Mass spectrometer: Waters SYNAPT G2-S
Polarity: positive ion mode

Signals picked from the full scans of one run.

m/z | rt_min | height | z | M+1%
570.504 | 10.07 | 3.9e2 | - | -
571.509 | 10.07 | 2.9e2 | - | -
909.708 | 10.07 | 2.2e2 | - | -
881.801 | 10.10 | 4.7e2 | - | -
165.989 | 10.10 | 4.5e2 | - | -
458.275 | 10.10 | 2.3e2 | - | -
899.843 | 10.10 | 1.8e2 | - | -
972.742 | 10.14 | 4.2e2 | - | -
338.341 | 10.14 | 3.2e2 | - | -
315.175 | 10.14 | 3.2e2 | - | -
948.732 | 10.14 | 2.8e2 | - | -
707.461 | 10.14 | 2.7e2 | - | -
629.546 | 10.14 | 2.4e2 | - | -
682.518 | 10.17 | 6.1e2 | 1 | 52
356.296 | 10.17 | 2.4e2 | - | -
842.670 | 10.17 | 2.4e2 | - | -
903.813 | 10.17 | 2.2e2 | - | -
866.723 | 10.17 | 1.9e2 | - | -
939.738 | 10.17 | 1.8e2 | - | -
782.558 | 10.21 | 1.0e3 | - | -
846.754 | 10.21 | 9.4e2 | - | -
925.680 | 10.21 | 1.8e2 | - | -
955.770 | 10.26 | 5.0e2 | - | -
761.452 | 10.26 | 4.6e2 | - | -
885.767 | 10.26 | 4.0e2 | 1 | 86
601.558 | 10.26 | 2.9e2 | - | -
143.959 | 10.26 | 2.8e2 | - | -
829.662 | 10.26 | 2.1e2 | - | -
840.496 | 10.26 | 1.9e2 | - | -
745.479 | 10.30 | 8.8e2 | 1 | 61
543.435 | 10.30 | 8.2e2 | 1 | 38
837.734 | 10.30 | 6.6e2 | - | -
307.224 | 10.30 | 4.0e2 | - | -
935.570 | 10.30 | 3.7e2 | - | -
927.705 | 10.30 | 3.6e2 | - | -
908.714 | 10.30 | 3.2e2 | - | -
835.747 | 10.30 | 2.2e2 | - | -
592.497 | 10.30 | 2.1e2 | - | -
862.780 | 10.30 | 1.8e2 | - | -
857.683 | 10.30 | 1.8e2 | - | -
893.738 | 10.33 | 9.9e2 | - | -
326.214 | 10.33 | 3.3e2 | - | -
613.484 | 10.33 | 3.2e2 | - | -
856.519 | 10.33 | 2.8e2 | - | -
840.284 | 10.33 | 2.7e2 | - | -
880.744 | 10.37 | 1.0e3 | - | -
935.559 | 10.37 | 4.3e2 | - | -
163.147 | 10.37 | 2.6e2 | - | -
872.830 | 10.37 | 2.3e2 | - | -
571.422 | 10.37 | 2.0e2 | - | -
590.486 | 10.40 | 4.9e2 | - | -
869.690 | 10.40 | 4.4e2 | - | -
929.823 | 10.40 | 4.1e2 | - | -
937.713 | 10.40 | 4.0e2 | - | -
881.831 | 10.40 | 3.0e2 | - | -
923.769 | 10.44 | 6.4e2 | - | -
357.237 | 10.44 | 5.1e2 | - | -
839.490 | 10.44 | 4.1e2 | - | -
865.754 | 10.44 | 3.6e2 | - | -
896.761 | 10.44 | 3.1e2 | - | -
783.569 | 10.48 | 5.7e2 | - | -
876.777 | 10.48 | 5.3e2 | - | -
883.708 | 10.48 | 4.3e2 | - | -
552.501 | 10.51 | 6.6e2 | - | -
489.206 | 10.51 | 4.2e2 | - | -
898.853 | 10.51 | 3.6e2 | - | -
944.708 | 10.51 | 3.4e2 | - | -
834.533 | 10.51 | 3.4e2 | - | -
923.697 | 10.51 | 3.4e2 | - | -
479.371 | 10.51 | 2.7e2 | - | -
283.261 | 10.51 | 2.4e2 | - | -
469.345 | 10.51 | 2.4e2 | - | -
397.381 | 10.55 | 6.8e2 | - | -
885.759 | 10.55 | 5.8e2 | - | -
225.036 | 10.58 | 1.0e3 | - | -
197.041 | 10.58 | 7.2e2 | - | -
877.765 | 10.58 | 5.6e2 | - | -
874.819 | 10.58 | 3.7e2 | - | -
606.554 | 10.58 | 2.6e2 | - | -
855.694 | 10.62 | 7.3e2 | - | -
181.121 | 10.62 | 4.4e2 | - | -
322.177 | 10.62 | 3.6e2 | - | -
565.510 | 10.62 | 3.3e2 | - | -
899.849 | 10.65 | 5.7e2 | - | -
370.353 | 10.65 | 5.6e2 | - | -
856.800 | 10.65 | 5.3e2 | - | -
173.131 | 10.65 | 5.2e2 | - | -
119.085 | 10.65 | 4.7e2 | - | -
953.732 | 10.65 | 4.2e2 | - | -
529.382 | 10.65 | 4.2e2 | - | -
175.147 | 10.65 | 4.1e2 | - | -
133.100 | 10.65 | 3.7e2 | - | -
600.536 | 10.71 | 9.3e2 | - | -
882.814 | 10.71 | 7.9e2 | - | -
271.104 | 10.71 | 6.5e2 | - | -
286.219 | 10.71 | 5.1e2 | - | -
340.290 | 10.71 | 5.1e2 | - | -
553.505 | 10.71 | 4.3e2 | - | -
844.739 | 10.71 | 4.0e2 | - | -
756.616 | 10.71 | 2.3e2 | - | -
895.738 | 10.75 | 9.7e2 | - | -
299.257 | 10.75 | 8.4e2 | - | -
869.751 | 10.75 | 8.1e2 | - | -
563.462 | 10.75 | 7.7e2 | - | -
509.452 | 10.75 | 7.1e2 | - | -
709.480 | 10.75 | 6.8e2 | 1 | 67
285.093 | 10.75 | 5.8e2 | - | -
707.456 | 10.75 | 5.2e2 | - | -
783.643 | 10.75 | 5.0e2 | - | -
744.618 | 10.75 | 4.4e2 | - | -
873.832 | 10.75 | 4.3e2 | - | -
913.746 | 10.75 | 4.2e2 | - | -
235.168 | 10.75 | 4.0e2 | - | -
123.116 | 10.75 | 3.5e2 | - | -
818.354 | 10.75 | 3.1e2 | - | -
909.546 | 10.78 | 9.7e2 | - | -
782.567 | 10.78 | 8.8e2 | - | -
338.339 | 10.78 | 7.8e2 | - | -
652.533 | 10.78 | 6.9e2 | - | -
169.025 | 10.78 | 5.6e2 | - | -
95.085 | 10.78 | 5.2e2 | - | -
944.716 | 10.78 | 4.8e2 | - | -
633.502 | 10.78 | 4.5e2 | - | -
149.131 | 10.78 | 4.5e2 | - | -
135.116 | 10.78 | 4.4e2 | - | -
109.100 | 10.78 | 4.1e2 | - | -
357.236 | 10.78 | 3.2e2 | - | -
121.100 | 10.78 | 2.9e2 | - | -
714.501 | 10.78 | 2.5e2 | - | -
856.685 | 10.82 | 7.7e2 | - | -
306.277 | 10.82 | 7.4e2 | - | -
882.693 | 10.82 | 7.0e2 | - | -
922.761 | 10.82 | 6.5e2 | - | -
870.722 | 10.82 | 6.4e2 | - | -
409.379 | 10.82 | 6.2e2 | - | -
601.481 | 10.82 | 5.6e2 | - | -
766.540 | 10.82 | 4.8e2 | - | -
441.317 | 10.82 | 4.4e2 | - | -
659.516 | 10.82 | 4.2e2 | - | -
845.744 | 10.82 | 3.4e2 | - | -
145.100 | 10.82 | 3.1e2 | - | -
163.147 | 10.82 | 2.9e2 | - | -
627.460 | 10.82 | 2.4e2 | - | -
843.738 | 10.86 | 6.6e2 | - | -
935.789 | 10.86 | 5.6e2 | - | -
297.212 | 10.86 | 5.3e2 | - | -
965.781 | 10.86 | 4.6e2 | - | -
845.726 | 10.86 | 4.4e2 | - | -
954.744 | 10.86 | 3.9e2 | - | -
968.718 | 10.86 | 3.6e2 | - | -
81.069 | 10.86 | 3.6e2 | - | -
475.376 | 10.86 | 3.2e2 | - | -
830.725 | 10.89 | 1.0e3 | 1 | 35
870.754 | 10.89 | 7.5e2 | - | -
709.473 | 10.89 | 7.4e2 | 1 | 62
893.761 | 10.89 | 7.3e2 | - | -
620.156 | 10.89 | 7.2e2 | - | -
769.628 | 10.89 | 7.0e2 | 1 | 52
881.824 | 10.89 | 6.1e2 | - | -
533.418 | 10.89 | 5.2e2 | - | -
605.475 | 10.89 | 5.0e2 | - | -
620.529 | 10.89 | 4.7e2 | - | -
525.462 | 10.89 | 4.6e2 | - | -
887.727 | 10.89 | 4.3e2 | - | -
549.410 | 10.89 | 3.1e2 | - | -
909.704 | 10.93 | 7.3e2 | - | -
307.225 | 10.93 | 6.7e2 | - | -
869.698 | 10.93 | 6.3e2 | - | -
505.386 | 10.93 | 5.5e2 | - | -
427.304 | 10.93 | 5.0e2 | - | -
840.285 | 10.93 | 4.9e2 | - | -
964.776 | 10.93 | 4.3e2 | - | -
654.547 | 10.93 | 4.2e2 | - | -
591.529 | 10.93 | 3.8e2 | - | -
479.371 | 10.93 | 3.5e2 | - | -
877.799 | 10.93 | 3.4e2 | - | -
903.813 | 10.97 | 9.8e2 | - | -
911.704 | 10.97 | 9.3e2 | - | -
896.767 | 10.97 | 9.2e2 | - | -
909.717 | 10.97 | 7.8e2 | - | -
731.456 | 10.97 | 7.6e2 | - | -
602.557 | 10.97 | 7.4e2 | - | -
507.399 | 10.97 | 6.4e2 | - | -
957.665 | 10.97 | 5.3e2 | 1 | 59
599.464 | 10.97 | 4.9e2 | - | -
890.773 | 10.97 | 4.0e2 | - | -
519.402 | 10.97 | 3.5e2 | - | -
507.361 | 10.97 | 3.3e2 | - | -
505.347 | 10.97 | 3.1e2 | - | -
141.982 | 11.00 | 1.0e3 | - | -
754.533 | 11.00 | 8.8e2 | - | -
927.725 | 11.00 | 8.4e2 | - | -
535.468 | 11.00 | 8.2e2 | - | -
856.675 | 11.00 | 7.6e2 | 1 | 84
955.663 | 11.00 | 3.7e2 | - | -
972.746 | 11.04 | 1.1e3 | - | -
873.710 | 11.04 | 7.4e2 | - | -
865.711 | 11.04 | 6.3e2 | - | -
548.471 | 11.04 | 5.6e2 | - | -
893.651 | 11.04 | 5.0e2 | - | -
